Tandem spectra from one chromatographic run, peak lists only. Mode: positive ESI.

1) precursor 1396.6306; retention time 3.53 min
mz[226.937]=37,mz[436.232]=35,mz[644.026]=50,mz[1211.538]=96,mz[1212.511]=29,mz[1212.556]=35,mz[1213.526]=42,mz[1396.627]=999

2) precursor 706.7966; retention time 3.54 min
mz[166.064]=48,mz[168.079]=37,mz[208.077]=49,mz[344.140]=31,mz[454.673]=47,mz[504.204]=37,mz[504.712]=40,mz[512.708]=32,mz[513.216]=999,mz[513.716]=434,mz[514.221]=173,mz[514.716]=55,mz[522.718]=43,mz[598.227]=71,mz[598.728]=50,mz[599.236]=30,mz[605.269]=29,mz[605.769]=318,mz[606.274]=202,mz[606.770]=104,mz[608.782]=65,mz[609.281]=71,mz[614.243]=241,mz[614.741]=180,mz[615.242]=61,mz[644.013]=160,mz[645.012]=41,mz[706.797]=516

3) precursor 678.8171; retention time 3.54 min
mz[120.056]=122,mz[139.015]=96,mz[140.083]=999,mz[141.086]=116,mz[166.067]=122,mz[168.081]=906,mz[170.075]=146,mz[186.092]=177,mz[187.103]=122,mz[215.100]=400,mz[223.129]=115,mz[243.095]=214,mz[251.123]=143,mz[298.146]=146,mz[334.167]=229,mz[336.098]=542,mz[360.183]=100,mz[408.244]=115,mz[417.206]=208,mz[418.211]=94,mz[432.731]=96,mz[436.238]=349,mz[467.253]=158,mz[467.754]=105,mz[481.177]=135,mz[481.246]=109,mz[481.751]=85,mz[602.318]=97

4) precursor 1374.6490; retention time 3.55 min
mz[140.083]=119,mz[168.081]=533,mz[215.100]=123,mz[223.126]=123,mz[243.100]=260,mz[251.125]=159,mz[334.166]=313,mz[408.246]=106,mz[417.208]=138,mz[436.182]=112,mz[436.238]=999,mz[437.244]=299,mz[602.321]=366,mz[603.322]=189,mz[606.208]=458,mz[607.212]=157,mz[638.233]=208,mz[689.250]=164,mz[889.368]=194,mz[1139.504]=117,mz[1154.590]=338,mz[1155.590]=202,mz[1156.588]=124,mz[1324.609]=508,mz[1325.620]=393,mz[1326.622]=235,mz[1356.645]=226,mz[1357.640]=188

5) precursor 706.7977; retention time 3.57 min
mz[166.065]=34,mz[393.654]=33,mz[454.672]=41,mz[455.180]=38,mz[464.180]=40,mz[504.216]=35,mz[512.710]=82,mz[513.216]=999,mz[513.716]=581,mz[514.219]=243,mz[514.720]=61,mz[516.723]=35,mz[522.219]=54,mz[522.733]=32,mz[576.245]=33,mz[598.230]=33,mz[598.726]=53,mz[599.232]=37,mz[605.768]=350,mz[606.271]=275,mz[606.781]=123,mz[607.279]=45,mz[608.782]=81,mz[614.242]=277,mz[614.744]=127,mz[615.245]=80,mz[644.013]=230,mz[706.796]=473

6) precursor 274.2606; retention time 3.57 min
mz[84.928]=21,mz[88.045]=126,mz[102.062]=57,mz[106.059]=102,mz[152.924]=32,mz[158.904]=36,mz[170.937]=18,mz[192.892]=16,mz[206.960]=16,mz[212.220]=22,mz[224.921]=17,mz[250.920]=16,mz[256.248]=247,mz[274.261]=999

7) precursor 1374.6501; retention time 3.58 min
mz[140.084]=207,mz[168.081]=359,mz[223.128]=100,mz[243.098]=219,mz[251.125]=90,mz[334.166]=293,mz[352.176]=97,mz[408.243]=127,mz[417.206]=103,mz[436.180]=111,mz[436.239]=999,mz[437.243]=233,mz[602.322]=375,mz[606.209]=465,mz[607.203]=209,mz[608.211]=107,mz[638.237]=217,mz[689.255]=130,mz[889.362]=122,mz[1139.504]=150,mz[1140.496]=100,mz[1154.585]=185,mz[1155.582]=135,mz[1324.609]=428,mz[1325.619]=384,mz[1326.615]=175,mz[1356.635]=172,mz[1357.640]=185

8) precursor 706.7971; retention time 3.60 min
mz[139.017]=71,mz[168.081]=69,mz[185.024]=74,mz[208.071]=61,mz[454.672]=59,mz[463.678]=60,mz[504.207]=70,mz[513.216]=999,mz[513.711]=504,mz[514.221]=95,mz[514.725]=59,mz[584.731]=68,mz[598.229]=171,mz[598.728]=105,mz[599.262]=62,mz[605.774]=458,mz[606.272]=297,mz[606.777]=130,mz[607.284]=60,mz[608.777]=153,mz[609.790]=58,mz[614.239]=310,mz[614.743]=363,mz[615.247]=151,mz[644.009]=281,mz[645.009]=77,mz[691.277]=73,mz[706.794]=462

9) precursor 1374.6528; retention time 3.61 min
mz[140.083]=194,mz[168.081]=529,mz[169.087]=119,mz[215.102]=200,mz[243.097]=310,mz[334.166]=281,mz[336.100]=123,mz[408.242]=197,mz[417.208]=181,mz[436.241]=999,mz[437.242]=264,mz[602.317]=298,mz[603.317]=118,mz[606.205]=465,mz[607.211]=122,mz[638.234]=149,mz[689.247]=106,mz[720.399]=102,mz[889.379]=140,mz[1139.517]=104,mz[1154.587]=340,mz[1155.582]=240,mz[1156.594]=134,mz[1324.611]=565,mz[1325.617]=575,mz[1326.627]=358,mz[1356.628]=187,mz[1357.636]=133

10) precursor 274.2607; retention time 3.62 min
mz[70.034]=39,mz[84.929]=39,mz[88.046]=80,mz[91.024]=17,mz[102.944]=23,mz[152.922]=26,mz[160.907]=16,mz[193.953]=17,mz[194.922]=31,mz[230.235]=17,mz[250.922]=21,mz[256.250]=175,mz[257.251]=34,mz[274.261]=999

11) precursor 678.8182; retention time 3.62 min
mz[140.083]=739,mz[157.031]=148,mz[168.081]=999,mz[215.101]=187,mz[223.126]=172,mz[243.098]=267,mz[251.126]=284,mz[334.167]=178,mz[336.095]=674,mz[337.097]=161,mz[417.209]=355,mz[432.236]=143,mz[436.238]=223,mz[467.253]=258,mz[481.179]=214,mz[551.113]=205,mz[551.611]=153,mz[552.109]=820,mz[552.617]=297,mz[553.114]=378,mz[553.620]=139,mz[584.118]=422,mz[584.609]=142,mz[585.116]=245,mz[644.666]=183,mz[645.160]=170,mz[676.670]=287,mz[677.172]=170

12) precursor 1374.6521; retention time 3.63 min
mz[140.082]=196,mz[168.082]=372,mz[223.127]=85,mz[243.098]=233,mz[251.126]=71,mz[334.166]=293,mz[336.092]=87,mz[408.242]=139,mz[436.183]=233,mz[436.239]=999,mz[437.245]=207,mz[519.221]=64,mz[519.278]=83,mz[602.317]=346,mz[603.323]=102,mz[606.208]=366,mz[607.213]=111,mz[638.235]=84,mz[689.263]=86,mz[889.361]=83,mz[1154.590]=366,mz[1155.597]=162,mz[1156.595]=101,mz[1324.606]=455,mz[1325.617]=367,mz[1326.610]=144,mz[1356.644]=73,mz[1357.627]=85

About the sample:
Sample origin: Cyanobacteria
MS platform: maXis
This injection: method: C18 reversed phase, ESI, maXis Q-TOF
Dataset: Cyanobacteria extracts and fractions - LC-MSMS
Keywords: Cyanobacteria
MassIVE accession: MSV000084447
